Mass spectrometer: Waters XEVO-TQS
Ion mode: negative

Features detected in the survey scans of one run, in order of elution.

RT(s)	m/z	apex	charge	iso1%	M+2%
678	217.283	1.1e6	-	-	-
681	116.897	2.6e6	-	-	-
681	140.713	1.4e6	-	-	-
681	197.244	1.3e6	-	-	-
681	293.209	9.3e5	-	-	-
681	62.027	7.5e5	-	-	-
681	304.988	5.8e5	-	-	-
681	293.145	3.8e5	-	-	-
681	274.580	3.5e5	-	-	-
684	154.542	9.5e5	-	-	-
684	208.896	7.3e5	-	-	-
684	283.350	6.0e5	-	-	-
684	267.089	5.4e5	-	-	-
684	166.450	4.8e5	-	-	-
684	165.170	3.4e5	-	-	-
686	217.155	1.3e6	-	-	-
686	208.448	9.7e5	-	-	-
686	195.836	7.6e5	-	-	-
686	304.860	5.7e5	-	-	-
689	336.612	2.0e6	-	-	-
689	336.740	1.6e6	-	-	-
689	155.246	1.6e6	-	-	-
689	196.732	1.5e6	-	-	-
689	196.668	1.4e6	-	-	-
689	336.548	1.0e6	-	-	-
689	156.847	7.8e5	-	-	-
689	267.346	5.1e5	-	-	-
689	396.914	4.3e5	-	-	-
691	172.788	4.1e6	-	-	-
691	259.151	9.5e5	-	-	-
691	201.022	6.2e5	-	-	-
694	155.118	2.0e6	-	-	-
694	66.061	1.2e6	-	-	-
694	197.308	5.0e5	-	-	-
694	292.953	4.7e5	-	-	-
697	116.833	2.2e6	-	-	-
697	94.616	2.1e6	-	-	-
697	194.748	2.0e6	-	-	-
697	148.844	1.4e6	-	-	-
697	157.103	9.0e5	-	-	-
